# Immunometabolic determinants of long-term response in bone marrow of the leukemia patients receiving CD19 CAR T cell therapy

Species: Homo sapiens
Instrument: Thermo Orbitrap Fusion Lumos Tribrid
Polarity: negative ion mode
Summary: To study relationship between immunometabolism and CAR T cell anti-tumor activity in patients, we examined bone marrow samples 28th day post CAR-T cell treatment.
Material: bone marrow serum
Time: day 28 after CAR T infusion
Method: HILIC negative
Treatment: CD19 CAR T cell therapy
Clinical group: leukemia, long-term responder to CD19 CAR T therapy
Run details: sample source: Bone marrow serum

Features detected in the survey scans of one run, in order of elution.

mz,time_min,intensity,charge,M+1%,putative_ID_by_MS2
113.0243,7.13,1.3e6,-,-,
112.9856,7.13,6.8e6,1,2,
116.0353,7.13,1.7e6,1,5,
113.0243,7.17,3.0e6,-,-,
126.0196,7.17,1.5e6,1,6,C5H4NO3-
144.0302,7.17,1.3e6,1,5,C5H6NO4-
287.9942,7.19,4.0e6,1,13,
242.0518,7.19,2.8e6,-,-,
89.0244,7.20,2.6e7,1,0,C3H5O3-
215.0327,7.20,1.8e7,1,7,
146.0822,7.20,4.0e6,1,7,C6H12NO3-
101.0244,7.22,5.0e6,1,5,C4H5O3-
269.0877,7.22,2.5e6,1,11,
119.0349,7.23,3.8e6,-,-,
124.1218,7.24,4.7e7,1,6,
179.0561,7.24,1.9e7,1,7,
116.0717,7.24,1.2e7,1,6,C5H10NO2-
113.0244,7.24,7.8e6,1,5,
101.0246,7.24,5.4e6,1,5,
143.0349,7.24,4.9e6,1,7,C6H7O4-
161.0455,7.24,4.5e6,1,6,
71.0138,7.24,3.3e6,1,5,
296.1351,7.24,2.3e6,1,13,C11H22NO8-
131.0349,7.24,1.6e6,1,6,
87.0088,7.24,1.4e6,1,4,
89.0244,7.25,2.4e7,-,-,C3H5O3-
304.1853,7.25,1.0e7,1,11,
206.1249,7.26,1.3e7,1,8,
198.0747,7.26,2.1e6,1,8,
370.1312,7.27,2.2e6,1,13,
288.1281,7.27,2.1e6,-,-,
452.1347,7.27,1.9e6,1,12,
127.0012,7.28,2.3e6,-,-,
143.0208,7.30,4.7e6,-,-,
171.0275,7.30,3.0e6,-,-,
71.0139,7.30,1.7e6,-,-,
239.0773,7.31,3.0e6,1,10,C8H15O8-
127.0013,7.32,2.8e6,-,-,
141.0168,7.34,6.7e8,1,5,
305.0231,7.34,2.5e8,1,9,
387.0262,7.34,2.0e8,1,11,
469.0293,7.34,1.1e8,1,13,
223.0200,7.34,1.0e8,1,7,
551.0326,7.34,5.1e7,1,15,
633.0364,7.34,2.3e7,1,18,
715.0395,7.34,1.2e7,1,21,
797.0426,7.34,3.3e6,1,18,
291.0076,7.34,1.7e6,-,-,
373.0106,7.34,1.6e6,-,-,
182.0319,7.35,3.6e6,-,-,C5H4N5O3-
321.0804,7.36,1.5e6,-,-,
124.0073,7.37,6.0e6,-,-,C2H6NO3S-
141.0127,7.37,4.2e6,-,-,
206.0104,7.37,2.0e6,-,-,
119.0350,7.38,3.5e6,-,-,
238.0933,7.38,1.4e6,-,-,C8H16NO7-
71.0138,7.40,1.6e6,-,-,
121.0437,7.46,1.9e6,-,-,
210.0383,7.46,1.4e6,1,7,
128.0353,7.47,3.1e6,1,5,C5H6NO3-
77.0545,7.48,3.6e6,1,7,
121.0443,7.48,8.3e7,1,5,
265.0780,7.48,6.9e6,1,9,
225.0294,7.48,6.1e6,1,7,
203.0475,7.48,3.2e6,1,7,
307.0324,7.48,3.0e6,1,11,
309.0420,7.48,2.7e6,1,7,
287.0600,7.48,1.9e6,-,-,
120.0383,7.48,1.7e6,-,-,
102.0276,7.48,1.5e6,-,-,
117.0194,7.48,1.4e6,-,-,C4H5O4-
119.0170,7.51,1.6e6,-,-,
387.0262,7.52,8.0e6,1,12,
469.0295,7.52,3.4e6,1,13,
124.1219,7.52,2.1e6,-,-,
551.0328,7.52,1.4e6,1,16,
89.0244,7.54,8.5e6,-,-,C3H5O3-
221.0307,7.56,2.2e6,1,3,
121.0444,7.58,9.6e6,1,11,
121.0444,7.59,2.4e7,1,4,
225.0294,7.59,3.0e6,1,7,
77.0546,7.59,2.5e6,-,-,
307.0325,7.59,1.6e6,1,11,
309.0420,7.59,1.3e6,-,-,
203.0475,7.59,1.2e6,1,6,
117.0193,7.60,2.4e6,1,4,C4H5O4-
221.0307,7.62,2.1e6,-,-,
124.1221,7.63,1.6e6,-,-,
112.9856,7.70,4.6e6,-,-,
112.9856,7.87,5.7e6,-,-,
130.0509,7.95,6.0e6,1,6,
89.0244,7.96,9.0e6,-,-,C3H5O3-
220.1190,7.96,2.7e6,1,9,
287.9942,7.96,2.4e6,1,13,
146.0822,7.96,2.0e6,1,6,C6H12NO3-
88.0404,7.97,2.3e7,1,0,C3H6NO2-
119.0169,7.97,2.5e6,1,3,
170.0435,7.98,1.9e6,-,-,
172.9579,7.98,2.8e6,-,-,
196.9943,7.99,1.2e6,-,-,
